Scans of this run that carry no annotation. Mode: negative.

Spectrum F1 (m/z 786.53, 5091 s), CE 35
279.36 3
283.39 7
415.32 5
417.27 6
419.34 15
420.42 6
437.28 5
699.44 100
700.43 71

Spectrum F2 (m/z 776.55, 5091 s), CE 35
687.68 4
716.64 22
717.60 100

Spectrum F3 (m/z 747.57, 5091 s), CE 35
423.11 4
689.10 48
689.77 100

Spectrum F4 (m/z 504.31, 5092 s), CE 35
279.25 100

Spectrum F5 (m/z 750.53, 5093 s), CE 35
689.68 42
690.46 100

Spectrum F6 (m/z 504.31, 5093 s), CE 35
279.24 100

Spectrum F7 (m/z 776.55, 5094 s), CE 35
687.69 3
716.47 61
717.50 100

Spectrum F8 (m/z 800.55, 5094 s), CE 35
740.43 100

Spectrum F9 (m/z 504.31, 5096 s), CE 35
279.25 100

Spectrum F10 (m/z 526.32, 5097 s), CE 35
466.31 100

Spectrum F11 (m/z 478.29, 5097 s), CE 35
253.29 100

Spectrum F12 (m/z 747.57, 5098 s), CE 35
687.60 100

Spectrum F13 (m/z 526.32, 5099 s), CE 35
466.29 100

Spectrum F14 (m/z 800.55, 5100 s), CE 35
713.39 4
739.98 11
740.60 100

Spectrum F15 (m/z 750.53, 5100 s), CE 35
283.53 4
478.44 4
690.36 7
691.68 89
692.48 100

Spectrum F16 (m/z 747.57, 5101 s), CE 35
687.59 100

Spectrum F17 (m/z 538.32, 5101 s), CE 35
478.31 100

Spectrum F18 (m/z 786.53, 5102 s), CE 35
283.43 7
415.32 5
417.34 5
419.27 15
437.42 5
699.44 100

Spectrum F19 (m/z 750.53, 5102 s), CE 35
690.47 41
691.49 100

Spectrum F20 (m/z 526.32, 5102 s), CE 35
466.31 100

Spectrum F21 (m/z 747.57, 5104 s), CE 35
687.58 100

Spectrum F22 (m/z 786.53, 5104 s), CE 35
283.38 7
417.32 5
419.29 16
437.39 4
699.43 100

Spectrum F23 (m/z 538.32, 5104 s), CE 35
478.31 100

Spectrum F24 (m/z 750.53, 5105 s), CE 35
690.50 100
691.47 90

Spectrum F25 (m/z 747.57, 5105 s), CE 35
687.97 14
688.63 100

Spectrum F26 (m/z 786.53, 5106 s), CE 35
283.39 6
415.37 4
417.33 5
419.38 15
437.42 5
699.43 100

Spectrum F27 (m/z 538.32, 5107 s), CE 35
478.32 100

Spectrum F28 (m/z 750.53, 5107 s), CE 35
690.49 35
691.47 100

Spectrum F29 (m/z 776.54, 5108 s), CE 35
716.42 100

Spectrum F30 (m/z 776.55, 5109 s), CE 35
716.45 100

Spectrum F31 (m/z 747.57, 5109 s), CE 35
687.92 17
688.62 100

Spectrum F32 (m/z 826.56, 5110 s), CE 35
766.47 100

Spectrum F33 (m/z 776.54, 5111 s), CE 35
716.51 100

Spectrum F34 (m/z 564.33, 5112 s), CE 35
504.29 100

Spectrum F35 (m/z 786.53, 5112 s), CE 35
283.30 7
417.35 5
419.32 15
420.41 4
437.31 3
699.46 100
700.44 40

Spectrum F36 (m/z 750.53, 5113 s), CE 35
689.75 51
690.50 100

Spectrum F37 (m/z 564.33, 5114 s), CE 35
279.29 3
504.30 100

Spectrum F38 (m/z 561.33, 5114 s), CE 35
253.15 8
255.26 8
279.32 72
515.12 100

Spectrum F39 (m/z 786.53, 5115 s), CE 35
283.42 7
415.26 4
417.28 5
419.32 17
420.40 6
437.36 4
699.46 100
700.43 54

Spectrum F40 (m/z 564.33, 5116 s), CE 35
504.30 100

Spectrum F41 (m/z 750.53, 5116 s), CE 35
689.80 65
690.55 100

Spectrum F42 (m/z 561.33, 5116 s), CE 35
253.13 8
255.33 6
279.29 77
515.11 100

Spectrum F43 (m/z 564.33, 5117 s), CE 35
504.33 100
505.41 4

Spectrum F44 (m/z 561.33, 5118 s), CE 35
253.20 9
279.26 79
515.13 100

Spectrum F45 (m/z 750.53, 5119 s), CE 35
689.77 27
690.47 100

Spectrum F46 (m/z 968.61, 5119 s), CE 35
436.54 100
468.49 61
487.76 13
730.20 24
907.66 30
950.75 54

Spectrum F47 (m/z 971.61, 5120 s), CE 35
452.26 100

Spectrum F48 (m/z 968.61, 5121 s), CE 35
476.20 100
793.42 40
950.56 25

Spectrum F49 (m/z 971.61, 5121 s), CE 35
452.39 100

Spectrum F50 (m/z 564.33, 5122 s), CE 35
504.34 100
505.34 16

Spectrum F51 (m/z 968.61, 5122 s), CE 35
452.35 100
713.41 27
730.37 26
731.46 14
869.59 16
881.17 18

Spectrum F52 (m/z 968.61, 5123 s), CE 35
283.44 69
449.33 50
712.48 100
730.22 40
806.31 38

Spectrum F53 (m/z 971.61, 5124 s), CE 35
452.30 100

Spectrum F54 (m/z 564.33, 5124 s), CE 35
504.34 100
505.31 3

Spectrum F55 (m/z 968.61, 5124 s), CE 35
452.42 72
493.21 16
699.76 14
707.82 20
731.36 100
747.53 21
881.12 23

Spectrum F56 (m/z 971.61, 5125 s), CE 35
452.31 100
453.32 6

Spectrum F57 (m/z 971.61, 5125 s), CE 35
452.30 100
453.40 31

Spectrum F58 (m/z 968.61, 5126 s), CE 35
452.33 91
535.37 25
567.17 26
673.52 54
855.76 100
923.03 30
951.63 23

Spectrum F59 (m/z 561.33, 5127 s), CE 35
253.10 5
279.25 54
515.09 100
516.05 3

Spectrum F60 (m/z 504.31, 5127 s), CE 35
279.23 100

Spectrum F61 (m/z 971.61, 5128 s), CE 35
452.28 100
453.34 28

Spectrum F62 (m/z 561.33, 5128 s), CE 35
253.17 7
279.24 50
280.34 3
515.12 100
516.07 6

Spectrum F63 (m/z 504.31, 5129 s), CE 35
279.24 100

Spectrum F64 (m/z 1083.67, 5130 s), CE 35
329.19 29
504.13 29
787.28 37
804.78 48
921.38 100
1065.60 38

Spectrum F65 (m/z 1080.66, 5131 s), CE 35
381.43 100
731.00 45

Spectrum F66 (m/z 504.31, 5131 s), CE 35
279.24 100

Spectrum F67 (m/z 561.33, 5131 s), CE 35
253.15 6
279.28 54
280.38 6
515.13 100
516.22 15

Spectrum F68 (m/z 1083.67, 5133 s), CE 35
329.32 34
477.11 36
787.05 17
795.24 100
957.17 29
1015.29 25

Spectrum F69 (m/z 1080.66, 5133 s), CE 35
418.42 100

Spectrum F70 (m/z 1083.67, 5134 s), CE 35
848.16 100

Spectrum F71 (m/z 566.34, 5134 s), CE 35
504.38 8
505.40 27
506.35 100

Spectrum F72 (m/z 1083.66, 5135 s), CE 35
423.21 100
504.46 61
559.36 39
1024.28 44

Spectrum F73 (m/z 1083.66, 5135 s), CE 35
774.30 83
804.76 100

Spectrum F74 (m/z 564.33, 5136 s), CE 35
504.33 10
505.34 19
506.32 100

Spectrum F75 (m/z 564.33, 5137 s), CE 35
504.33 100

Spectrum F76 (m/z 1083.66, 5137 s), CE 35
330.32 28
505.54 98
564.16 71
922.03 100
1023.15 56

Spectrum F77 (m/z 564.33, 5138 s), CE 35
504.40 10
505.51 23
506.31 100

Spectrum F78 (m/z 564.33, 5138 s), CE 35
504.28 100

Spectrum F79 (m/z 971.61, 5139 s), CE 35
452.26 87
453.28 100
454.30 41

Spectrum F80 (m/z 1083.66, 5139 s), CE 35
504.18 100
625.74 36
805.35 43
807.57 62

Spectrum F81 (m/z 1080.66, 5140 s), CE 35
750.40 100
952.81 63

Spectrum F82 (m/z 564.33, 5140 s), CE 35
504.31 100

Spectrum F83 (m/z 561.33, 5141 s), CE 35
253.20 7
255.25 13
256.25 5
279.24 90
514.49 4
515.23 100

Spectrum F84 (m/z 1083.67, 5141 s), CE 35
805.22 94
1066.13 58
1067.51 100

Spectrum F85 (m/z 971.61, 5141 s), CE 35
452.28 87
453.37 100
454.35 29

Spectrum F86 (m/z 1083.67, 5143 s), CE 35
417.64 57
876.31 100
984.64 57

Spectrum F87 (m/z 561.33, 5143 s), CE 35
253.08 12
255.26 16
256.26 7
279.22 62
304.16 4
391.11 4
515.10 100

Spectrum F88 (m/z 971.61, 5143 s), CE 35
452.27 100
453.31 88
454.26 11

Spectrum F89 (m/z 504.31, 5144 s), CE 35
279.32 100
280.26 39

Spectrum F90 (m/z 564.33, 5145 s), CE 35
504.31 100
505.24 9

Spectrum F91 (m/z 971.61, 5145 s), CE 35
452.35 100

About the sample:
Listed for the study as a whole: food metagenome, blank sample
Instrument: LTQ-FT (Thermo Fisher Scientific)
Run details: food: Bread; organism: food metagenome
Project: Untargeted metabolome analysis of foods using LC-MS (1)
